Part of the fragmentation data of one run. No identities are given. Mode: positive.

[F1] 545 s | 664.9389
664.938:100 662.963:21 662.459:32 662.390:5 661.956:65 657.369:5 654.450:10 653.952:8 653.440:11 441.303:4 419.228:6 385.260:6 377.213:8 367.322:4 334.190:4 333.187:10 327.186:4 283.172:4 221.135:10 177.109:10 144.075:12 133.087:10

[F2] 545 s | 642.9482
641.429:23 640.955:31 640.450:100 640.384:21 639.945:83 631.433:26 469.352:23 457.346:19 427.313:17 420.231:22 377.212:23 333.186:53 287.144:25 283.175:38 239.142:18 221.135:66 210.113:21 177.113:96 134.087:25 133.108:29 133.087:83 117.089:44

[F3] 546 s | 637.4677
637.470:49 631.432:19 629.451:26 628.953:24 471.329:14 469.347:16 443.311:15 421.237:15 385.368:18 377.212:26 375.202:16 341.338:14 289.163:18 283.177:25 239.149:16 232.129:18 221.138:22 199.092:19 178.122:13 177.113:64 134.090:15 133.085:100

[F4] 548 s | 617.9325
617.933:100 615.956:17 615.458:30 613.338:9 610.421:13 609.919:26 609.419:36 607.445:15 606.945:17 472.294:8 441.314:9 421.237:12 377.210:7 333.189:11 265.167:10 243.151:13 221.139:25 177.111:36 166.092:10 135.107:8 133.086:43 111.115:8

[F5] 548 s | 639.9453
639.945:89 637.966:73 637.466:57 631.932:37 629.493:23 628.957:22 611.315:23 547.372:34 485.354:21 465.289:21 455.328:24 435.214:22 421.246:34 341.340:35 283.174:39 221.133:30 177.111:100 166.088:24 155.174:23 134.089:26 133.085:87 117.093:20

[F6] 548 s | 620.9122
620.912:100 618.936:12 618.434:23 617.936:28 617.884:4 613.338:6 609.918:4 609.424:4 483.774:4 483.275:5 469.347:4 463.245:4 421.239:4 419.222:6 341.336:5 333.187:5 287.149:4 221.143:4 188.106:5 178.115:6 177.113:13 133.086:13

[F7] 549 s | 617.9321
617.931:99 615.961:16 615.447:25 613.335:15 610.419:23 609.918:35 609.417:61 606.941:24 569.313:29 525.289:15 523.276:20 377.211:31 358.274:17 341.337:20 333.182:30 283.171:22 253.287:19 221.141:31 219.126:19 177.113:100 133.085:92 111.120:18

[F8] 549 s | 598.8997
598.900:100 596.925:24 596.424:17 595.917:26 587.909:8 587.401:12 461.762:12 427.304:6 421.238:7 385.362:6 377.210:8 377.177:6 341.329:11 333.190:6 314.241:6 283.175:11 262.143:6 221.138:6 207.020:6 188.102:11 177.111:14 133.086:19

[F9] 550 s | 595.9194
595.917:100 593.940:14 593.443:12 587.899:14 587.407:27 585.935:7 584.923:13 421.239:7 397.384:8 377.210:10 341.340:8 333.184:14 283.170:13 253.288:9 243.152:11 221.139:12 210.112:8 178.111:7 177.111:29 166.088:10 144.071:11 133.088:64

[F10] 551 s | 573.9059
573.903:89 571.473:24 571.435:32 569.314:22 566.393:45 565.884:53 563.411:25 562.910:31 525.293:25 523.278:26 473.411:23 469.379:25 421.250:40 333.188:30 321.173:25 320.684:22 283.165:23 239.146:35 232.124:24 221.136:22 177.113:100 133.086:56

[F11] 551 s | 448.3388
448.340:49 445.255:9 368.344:5 367.337:33 366.335:100 197.113:10 144.102:12 143.092:8 98.067:7

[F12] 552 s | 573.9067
573.903:100 571.426:28 569.312:21 566.407:18 565.893:31 565.393:56 563.916:19 563.415:25 525.288:13 465.265:14 439.252:16 385.364:14 341.335:22 333.185:21 327.199:18 283.173:20 253.286:14 221.137:36 188.101:17 177.113:48 133.085:51 112.121:13

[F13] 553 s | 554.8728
554.872:100 552.890:17 552.394:32 551.898:18 543.876:19 543.378:30 529.315:9 525.288:9 465.266:9 420.220:10 417.237:9 377.212:13 375.201:13 371.237:9 341.338:13 283.177:9 276.171:10 239.150:13 232.125:15 177.112:45 133.085:30 103.001:8

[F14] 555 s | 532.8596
532.857:100 530.888:22 530.381:14 529.877:17 525.293:13 522.358:12 521.867:14 521.364:15 457.311:9 406.241:11 395.223:17 386.278:10 377.211:16 341.338:10 334.195:14 333.189:11 277.159:10 255.170:15 223.157:9 195.127:10 144.073:11 133.085:13

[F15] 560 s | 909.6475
909.647:100 907.716:5 907.514:6 906.696:5 906.474:4 905.704:6 305.213:5 264.163:5 244.022:5 177.113:3 133.087:4

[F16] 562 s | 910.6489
910.651:100 906.692:12 135.115:11 107.089:12

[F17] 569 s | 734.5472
734.547:100 731.516:6 556.533:7 538.521:6 382.273:6 368.145:5 348.297:7 240.254:6 213.119:7

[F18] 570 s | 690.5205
690.518:100 112.077:7

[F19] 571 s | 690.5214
690.523:100 297.192:12 152.114:12

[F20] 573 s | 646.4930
646.491:100 644.507:6 473.226:7 256.076:8 177.098:8 119.084:10

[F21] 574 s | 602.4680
602.469:100 599.428:7 436.973:8

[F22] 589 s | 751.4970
751.496:100 749.522:5 748.500:4 497.296:7 496.298:28 495.450:4 495.293:62 473.312:5 323.229:5 313.260:8 312.260:14 311.257:18 302.111:5 291.238:5 243.076:9 238.224:4 237.221:8 219.217:7 185.040:4 135.117:5 127.039:5

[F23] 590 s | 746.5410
685.491:4 663.493:7 549.443:6 495.290:7 491.264:3 337.116:4 313.265:9 312.260:20 311.256:100 311.169:5 219.210:3 155.115:5 149.135:4 123.126:5 111.118:7 109.100:4 97.100:5

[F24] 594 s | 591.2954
591.295:100 564.301:17 563.302:31 550.252:8 549.248:13 522.253:14 521.251:38 505.249:9 504.248:38 503.242:90 494.259:5 493.250:7 493.190:5 487.279:9 479.251:9 478.266:6 477.225:15 476.225:18 462.190:5 461.196:10 453.223:5 276.168:5

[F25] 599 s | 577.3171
577.318:97 549.320:7 537.276:10 536.273:49 535.269:100 534.267:5 517.260:5 508.279:17 507.273:23 506.227:10 464.285:4 463.280:6 462.236:7 461.235:11 448.220:10 447.213:11 436.250:6 435.252:9 434.245:4 434.194:4 433.237:8 394.202:4

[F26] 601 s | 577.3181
577.318:100 549.320:3 537.276:4 536.273:26 535.271:83 508.278:4 507.276:13 506.232:3 461.233:5 447.217:6 435.252:6

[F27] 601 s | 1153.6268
579.322:13 578.320:49 577.502:4 577.317:100 576.315:9 562.591:4

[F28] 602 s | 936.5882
784.525:18 783.531:20 782.526:32 658.453:9 656.433:17 655.432:55 530.348:7 529.331:13 528.333:28 501.342:17 500.335:30 451.013:7 310.240:7 265.123:15 264.125:39 238.224:8 237.227:7 165.113:11 164.107:100 164.073:8 156.109:6 152.074:6

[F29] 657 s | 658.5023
658.498:27 656.489:13 602.440:7 601.440:19 579.461:10 549.330:21 546.379:9 489.317:17 467.333:37 437.215:10 435.260:9 434.247:14 378.196:7 355.212:24 243.085:15 226.077:11 225.075:100 207.066:33 197.084:12 189.054:11 179.069:21 161.059:13

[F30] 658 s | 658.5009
658.500:30 656.486:14 601.441:22 579.461:11 549.338:8 546.370:10 544.360:7 489.318:21 467.332:23 437.215:9 377.189:13 355.211:19 243.085:13 226.080:20 225.076:100 208.068:7 207.064:25 197.080:10 189.053:19 179.070:23 161.059:20 133.063:8

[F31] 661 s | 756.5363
756.536:100 697.517:16 696.514:30 645.408:21 644.414:20 585.405:17 584.393:19 532.289:10 501.321:9 472.270:10 321.153:10 320.147:32 317.170:27 303.144:9 299.062:13 281.045:11 275.148:9 274.140:12 256.129:21 247.111:10 246.148:12 239.096:18

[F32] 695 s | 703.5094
703.511:100 700.643:4 648.459:2 593.405:4 592.388:8 591.385:22 591.315:5 591.273:2 517.317:3 480.266:11 479.267:17 479.224:5 462.248:4 387.175:4 368.148:2 349.125:3 322.160:3 304.159:5 182.050:3 181.088:3 181.049:4 163.074:3

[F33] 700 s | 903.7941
903.792:100 885.769:9 627.427:6 626.426:34 625.424:68 609.418:6 608.411:9 607.406:29 606.394:11 582.424:14 581.424:16 567.392:8 566.393:27 565.388:59 539.396:30 538.394:68 537.386:34 522.389:10 521.385:19 504.375:8 503.373:29 493.374:6

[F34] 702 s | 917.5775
917.577:100 886.554:11 885.557:21 799.549:16 641.275:11 640.281:21 639.279:68 608.253:12 607.251:44 606.247:13 580.263:38 579.258:78 566.245:16 565.242:60 553.272:11 552.270:27 551.255:10 547.230:11 522.259:14 521.253:17 504.241:15 503.238:19

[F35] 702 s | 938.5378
938.539:30 660.247:9 654.106:7 630.227:8 629.219:19 625.263:7 604.217:12 603.228:25 602.230:42 601.226:100 587.211:6 575.258:6 574.235:6 573.240:10 569.196:6 557.177:7 556.191:16 544.216:6 543.230:7 526.204:8 525.211:14 523.197:9

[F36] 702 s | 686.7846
686.784:100 685.133:37 684.824:46 684.783:54 684.584:34 684.472:39 650.422:41 625.406:39 559.359:58 497.261:45 475.290:51 447.808:56 443.281:51 423.263:46 342.210:51 203.134:52

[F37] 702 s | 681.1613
679.355:10 678.380:8 665.469:15 664.455:56 663.452:95 609.402:10 608.398:21 607.386:39 607.318:10 603.407:17 552.333:58 551.327:77 510.323:10 497.270:11 496.272:33 495.264:100 439.201:20 407.304:9 394.236:11 357.195:8 261.167:10 115.079:11

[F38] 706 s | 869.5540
869.552:55 867.664:5 867.614:7 593.269:10 592.260:58 592.169:6 592.138:7 591.259:100 591.174:5 533.254:10 532.236:5 531.243:5 317.170:8

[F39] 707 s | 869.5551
869.555:66 686.504:3 683.468:3 641.965:3 593.260:10 593.176:3 592.260:50 591.258:100 587.208:3 531.238:4 337.244:4 218.920:4 208.886:4 106.036:3

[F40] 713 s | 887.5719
887.571:88 870.560:4 869.562:7 610.274:13 609.272:42 608.265:13 593.265:7 592.265:32 591.263:100 590.250:3 560.236:6 559.235:18 550.254:8 549.250:21 548.242:8 532.243:7 531.240:29 515.247:4 503.245:4

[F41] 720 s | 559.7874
559.787:100 515.569:5

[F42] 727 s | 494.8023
494.803:100 493.777:7 493.452:6

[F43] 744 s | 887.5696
887.573:91 885.752:11 611.266:14 610.276:45 609.272:100 608.260:27 593.263:16 592.263:34 591.260:76 578.245:13 560.242:12 559.235:22 550.251:20 549.248:57 548.243:31 548.194:11 533.235:16 532.243:20 531.238:30 521.249:15 515.242:11 485.229:9

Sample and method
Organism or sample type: Alcyonacea (coral)
Instrument: maXis 4G
Preparation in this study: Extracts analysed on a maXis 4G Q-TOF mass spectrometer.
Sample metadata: method: maXis 4G, LC-MS/MS; material: coral extract
Study: SIO coral
